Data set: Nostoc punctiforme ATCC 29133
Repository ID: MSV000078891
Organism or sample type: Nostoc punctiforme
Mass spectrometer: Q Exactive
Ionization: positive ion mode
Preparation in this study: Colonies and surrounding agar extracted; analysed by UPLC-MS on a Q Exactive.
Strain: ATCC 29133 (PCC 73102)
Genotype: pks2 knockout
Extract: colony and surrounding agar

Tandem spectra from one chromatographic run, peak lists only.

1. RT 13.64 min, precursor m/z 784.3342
strong (>30%): 699.356 700.361
medium (5-30%): 184.074 195.004
weak (<5%): 131.089 352.945 529.255 537.299 729.437 730.390

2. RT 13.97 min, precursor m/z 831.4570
strong (>30%): 239.237 313.274
medium (5-30%): 97.029 127.039 145.050 159.066 163.060 177.076 184.073 314.277 331.285
weak (<5%): 83.086 85.029 87.045 95.086 109.102 240.241 257.248

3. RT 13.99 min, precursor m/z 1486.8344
strong (>30%): 313.274 331.285
medium (5-30%): 127.039 145.050 163.060 219.211 237.221 239.237 311.258 314.278 329.269
weak (<5%): 123.117 255.233 257.248 325.114 332.288 675.356 676.361

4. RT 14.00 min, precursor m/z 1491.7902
strong (>30%): 839.426
medium (5-30%): 675.357 840.429
weak (<5%): 676.359 677.370

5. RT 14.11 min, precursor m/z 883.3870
strong (>30%): 453.189
medium (5-30%): 184.073 454.193
weak (<5%): 62.920 109.016 179.934 208.828 368.708 429.736

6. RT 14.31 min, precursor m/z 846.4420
strong (>30%): 119.086
medium (5-30%): 120.089 135.081 281.139 415.212
weak (<5%): 69.034 129.055 133.065 136.084 147.065 184.074 282.141 416.215

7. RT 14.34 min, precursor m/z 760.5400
strong (>30%): 184.074 346.332
medium (5-30%): 347.335
weak (<5%): 86.097 119.086 185.077 298.310 437.193

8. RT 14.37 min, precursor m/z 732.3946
strong (>30%): 119.086
medium (5-30%): 113.060 120.089 135.081 184.074 281.138 415.212 437.194
weak (<5%): 69.034 107.086 114.064 129.055 133.065 136.084 147.065 416.215 438.198 591.535

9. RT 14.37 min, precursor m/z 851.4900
strong (>30%): 437.194
medium (5-30%): 239.237 240.241 313.274 314.277 315.280 438.197
weak (<5%): 85.029 97.029 127.039 145.050 163.061 177.076 241.243 316.283 331.285 332.288 333.290

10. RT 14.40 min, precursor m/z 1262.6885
strong (>30%): 313.274 331.284
medium (5-30%): 127.039 145.050 159.065 163.061 177.076 239.237 314.278 853.438 854.440
weak (<5%): 92.041 97.029 99.045 119.086 141.054 257.248 332.288

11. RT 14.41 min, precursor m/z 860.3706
strong (>30%): 119.086 184.074 414.143 437.194 446.169
medium (5-30%): 92.048 135.081 284.295 357.300 387.154 415.208 431.145 438.197 445.161 447.171
weak (<5%): 291.147 339.288 743.752

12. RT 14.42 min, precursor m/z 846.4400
strong (>30%): 119.086
medium (5-30%): 120.089 135.081 184.073 281.139 415.213
weak (<5%): 129.055 133.065 147.065 416.213

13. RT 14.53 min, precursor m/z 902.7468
strong (>30%): 284.295 786.769 787.772
medium (5-30%): 92.042 184.074 266.285 294.313 302.306 312.325 330.337 768.758 804.777 805.783
weak (<5%): 285.294 453.333 674.661

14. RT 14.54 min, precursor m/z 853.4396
strong (>30%): 853.441
medium (5-30%): 184.074 437.195 438.198
weak (<5%): 86.025 104.980 202.107 214.836 219.196 270.772 311.335 368.355 439.203 515.318

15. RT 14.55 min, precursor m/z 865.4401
strong (>30%): 865.441
medium (5-30%): 184.074
weak (<5%): 92.042 121.911 151.086 308.946 437.195 467.207 704.392 714.481

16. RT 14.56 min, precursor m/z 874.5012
strong (>30%): 184.074 265.253
medium (5-30%): 145.050 163.060 247.243 339.289 357.299
weak (<5%): 72.050 74.069 91.040 121.101 127.039 177.076 179.859 266.257 293.236 325.202 340.292

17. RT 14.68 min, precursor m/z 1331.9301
strong (>30%): 701.373
medium (5-30%): 92.048 511.287 702.375 955.150 1210.305
weak (<5%): 100.127 305.774 320.020 340.235 340.814 927.672

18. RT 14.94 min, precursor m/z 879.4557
strong (>30%): 879.457
medium (5-30%): 184.074
weak (<5%): 86.097 103.131 178.065 178.180 198.974 534.267 541.337 793.490 800.745

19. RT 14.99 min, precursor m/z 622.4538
strong (>30%): 184.073 211.083
medium (5-30%): 86.036 171.076 212.086 501.402 502.393 558.442 559.435 576.449 577.450
weak (<5%): 73.029 89.060 92.049 133.086 172.060 185.077 473.408

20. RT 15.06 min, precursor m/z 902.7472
strong (>30%): 184.074 284.296 786.770 787.772
medium (5-30%): 266.284 294.317 302.305 312.327 768.759 769.757 804.775 805.782
weak (<5%): 69.071 83.086 95.086 97.102 285.299 330.336

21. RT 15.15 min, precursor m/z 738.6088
strong (>30%): 73.066 312.363 313.366
medium (5-30%): 145.122
weak (<5%): 55.055 74.069 172.206 314.369 549.488 550.493

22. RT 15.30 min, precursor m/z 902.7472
strong (>30%): 284.295 786.769 787.773
medium (5-30%): 184.073 266.284 294.316 302.305 312.326 312.364 330.337 768.753 769.758 804.779
weak (<5%): 81.071 95.086 111.117 285.299 805.788

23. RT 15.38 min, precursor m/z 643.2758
strong (>30%): 593.240 594.243
medium (5-30%): 89.060 133.086 312.361 583.255
weak (<5%): 57.071 59.050 177.111 184.073 185.099 313.366 453.355 533.220 565.244 575.234 600.415 643.274

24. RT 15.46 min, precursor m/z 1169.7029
strong (>30%): 239.237 313.274
medium (5-30%): 95.086 145.050 163.060 261.222 314.277 331.284
weak (<5%): 81.071 85.029 91.040 109.102 123.118 127.039 240.241 243.211 257.248 353.270

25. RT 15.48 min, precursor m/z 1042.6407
strong (>30%): 339.289
medium (5-30%): 243.211 261.221 340.293 353.269 475.283 529.254
weak (<5%): 95.086 109.102 123.117 149.133 155.011 163.148 262.226 265.253 335.259 476.287 537.303

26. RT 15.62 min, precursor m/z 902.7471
strong (>30%): 284.295 786.770 787.773
medium (5-30%): 184.074 266.284 285.298 294.315 302.306 312.326 312.363 313.365 330.337 768.756 769.757 804.779
weak (<5%): 95.086 313.330 805.782

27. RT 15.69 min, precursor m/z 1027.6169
strong (>30%): 537.304
medium (5-30%): 513.303 514.309 538.308

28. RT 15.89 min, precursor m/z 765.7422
strong (>30%): 326.378 575.504 577.518
medium (5-30%): 95.086 184.074 265.253 327.382 576.507
weak (<5%): 81.071 83.086 97.102 109.102 121.102 135.117 237.221 239.237 311.258 339.290

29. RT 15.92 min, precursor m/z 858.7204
strong (>30%): 184.074 284.295 302.305 312.326 326.378 742.742 743.749
medium (5-30%): 60.045 266.285 285.298 303.308 313.330 327.383 330.337 724.733 760.753 761.755
weak (<5%): 207.997

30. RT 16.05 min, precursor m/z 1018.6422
strong (>30%): 339.290 529.278
medium (5-30%): 237.221 311.258 329.270 340.293 475.282
weak (<5%): 121.101 155.010 219.211 238.224 255.232 265.252 298.346 312.262 419.256 476.286 513.304

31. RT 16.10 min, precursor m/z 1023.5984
strong (>30%): 513.304
medium (5-30%): 195.003 514.307 533.286 534.288
weak (<5%): 176.992 237.223 311.259 339.290 441.239

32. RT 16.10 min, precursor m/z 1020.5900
strong (>30%): 339.290 340.293 513.305 529.278 530.281
medium (5-30%): 155.011 198.975 237.221 238.225 311.258 312.261 329.269 341.297 475.281 476.288 531.278
weak (<5%): 219.211 514.308

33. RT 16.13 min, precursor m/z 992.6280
strong (>30%): 313.274
medium (5-30%): 237.222 311.258 314.277 513.304 514.307
weak (<5%): 135.117 219.211 255.232 312.261 329.269 449.267 515.312

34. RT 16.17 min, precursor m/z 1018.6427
strong (>30%): 339.290
medium (5-30%): 195.004 198.974 237.221 311.259 340.293 475.282 513.302 529.256
weak (<5%): 135.117 155.011 219.211 255.233 265.253 298.347 329.270 437.204 533.286

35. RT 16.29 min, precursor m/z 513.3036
strong (>30%): 513.304
medium (5-30%): 340.293 341.298
weak (<5%): 81.071 83.086 89.060 95.086 109.101 133.086 155.011 325.273 339.290

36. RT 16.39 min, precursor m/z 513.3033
strong (>30%): 513.304
medium (5-30%): 339.289 340.293 341.297
weak (<5%): 69.046 69.071 83.086 89.060 95.086 97.102 98.985 109.102 121.102 133.086 155.010 325.274 342.301 476.287

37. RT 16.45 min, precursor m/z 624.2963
strong (>30%): 539.320 540.323
medium (5-30%): 184.074
weak (<5%): 89.060 92.048 101.072 133.086 134.081 545.404

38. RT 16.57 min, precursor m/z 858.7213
strong (>30%): 184.074 284.295 302.306 312.326 742.746 743.749
medium (5-30%): 60.045 266.284 285.298 294.316 330.337 724.735 760.754 761.755
weak (<5%): 83.086 95.086 185.076 303.309

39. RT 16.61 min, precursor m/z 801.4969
strong (>30%): 184.074 801.497
weak (<5%): 57.071 59.952 71.087 86.097 121.102 133.086 195.003 227.184 312.362 366.790 603.535 629.478 631.236

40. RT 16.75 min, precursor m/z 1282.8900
strong (>30%): 575.504 576.508 577.518
medium (5-30%): 578.523
weak (<5%): 95.086 97.102 109.102 123.117 135.117 184.073 239.237 245.226 263.237 265.253 311.259 313.273 337.274 339.290

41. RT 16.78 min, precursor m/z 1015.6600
strong (>30%): 539.320
medium (5-30%): 127.039 263.237 269.175 337.274 338.278 499.327 540.323
weak (<5%): 81.071 85.029 91.040 95.086 97.029 177.128 179.143 245.227 311.258 327.290

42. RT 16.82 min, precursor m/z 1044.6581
strong (>30%): 339.290
medium (5-30%): 245.227 263.237 337.274 340.293 475.283 529.251 539.320
weak (<5%): 95.086 123.117 155.010 163.148 246.230 264.241 265.253 476.287 527.320 540.323

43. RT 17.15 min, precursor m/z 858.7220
strong (>30%): 184.074 284.295 302.306 312.326 742.744 743.747
medium (5-30%): 60.045 266.285 285.299 294.317 303.310 313.330 330.335 724.733 725.736 760.755 761.757
weak (<5%): 97.102

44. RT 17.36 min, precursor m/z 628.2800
strong (>30%): 223.064 355.070 356.071
medium (5-30%): 73.048 91.058 167.056 224.065 285.010 299.062 359.029 360.029 371.101 373.081 429.089
weak (<5%): 286.011 297.083 300.063 567.260

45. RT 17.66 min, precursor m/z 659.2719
strong (>30%): 404.197 405.203 555.260 556.264 583.255
medium (5-30%): 89.060 133.086 195.003 253.134 312.363 381.144 390.180 406.210 487.342 537.250 584.257 587.286 588.287

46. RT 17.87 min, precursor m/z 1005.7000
strong (>30%): 239.237 313.274 314.277 315.280
medium (5-30%): 240.240 241.243 331.284 332.288 333.290 515.319
weak (<5%): 83.086 95.086 97.102 109.102 123.117 257.247 258.251 316.283

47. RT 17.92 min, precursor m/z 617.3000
strong (>30%): 585.271 586.274 617.297
medium (5-30%): 553.244 554.252
weak (<5%): 109.102 253.134 312.363 345.145 483.202 515.231 515.321 529.244 530.251 539.228 555.247 570.248 599.292

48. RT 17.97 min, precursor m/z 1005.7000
strong (>30%): 239.237 313.274 314.277 315.280 515.319
medium (5-30%): 240.240 241.244 331.284 332.288 333.290 516.323
weak (<5%): 81.070 83.086 95.086 257.246 258.251 316.282 340.292

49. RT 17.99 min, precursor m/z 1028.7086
strong (>30%): 265.253 313.274 339.289
medium (5-30%): 239.237 247.242 283.263 314.277 331.284 340.293 357.300 515.320
weak (<5%): 81.071 95.086 121.102 135.117 266.256 332.287 516.321

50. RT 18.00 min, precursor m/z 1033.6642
strong (>30%): 515.319 541.335
medium (5-30%): 516.323 542.339

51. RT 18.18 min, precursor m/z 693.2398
strong (>30%): 557.241 558.243 601.231 660.244
medium (5-30%): 184.074 525.215 526.218 555.227 572.229 573.235 577.521 589.240 602.233 617.233 661.247 675.230 676.234 693.246

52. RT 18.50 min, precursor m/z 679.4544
strong (>30%): 401.156
medium (5-30%): 89.060 133.086 402.159 495.266 551.329 607.391 679.453
weak (<5%): 57.071 71.086 87.045 101.071 177.112 184.074 291.232 341.137 369.128 542.339

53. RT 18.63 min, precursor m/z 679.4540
strong (>30%): 401.156
medium (5-30%): 89.060 402.158 495.266 551.329 607.392 679.452
weak (<5%): 71.086 101.071 109.102 133.086 184.073 312.363 369.129 511.243 563.502 663.456

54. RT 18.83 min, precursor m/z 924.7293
strong (>30%): 826.763 827.766 844.773 845.778
medium (5-30%): 184.074 448.377 465.375 466.376
weak (<5%): 101.071 306.276 397.272 449.380 467.378 483.311 549.388 605.226 713.834 844.615

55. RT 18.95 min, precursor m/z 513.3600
strong (>30%): 89.060 133.086
medium (5-30%): 90.064 134.090 177.112 239.149 283.175 327.202 328.205 340.293
weak (<5%): 57.071 69.046 87.045 95.086 107.071 178.116 221.138 353.233

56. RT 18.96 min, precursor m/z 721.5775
strong (>30%): 397.275 689.258 690.263
medium (5-30%): 101.071 184.074 398.279 549.489 629.236
weak (<5%): 71.086 83.086 95.086 97.102 195.003 237.113 312.362 347.295 630.243 647.246

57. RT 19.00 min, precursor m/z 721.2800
strong (>30%): 397.275 689.257
medium (5-30%): 184.074 398.277 549.493 579.529 690.257
weak (<5%): 89.060 95.086 97.102 101.071 107.086 151.149 195.004 312.365 347.291 693.242 694.241

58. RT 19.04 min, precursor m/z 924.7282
strong (>30%): 826.763 827.765 844.773 845.776
medium (5-30%): 184.074 465.373 466.375
weak (<5%): 92.048 126.963 192.815 306.275 429.082 748.115

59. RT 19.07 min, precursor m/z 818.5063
strong (>30%): 227.091 245.102 321.133 339.144 377.195 393.155 395.207 411.165 449.217 487.196 559.218 599.321
medium (5-30%): 173.081 267.122 467.228 543.259 560.221 615.280

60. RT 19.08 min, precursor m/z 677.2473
strong (>30%): 558.243 559.241 617.247 618.241 677.246
medium (5-30%): 504.201 557.240 560.243 588.266 589.263 590.262 603.209 604.212 616.250 619.239 644.245 645.243 646.247
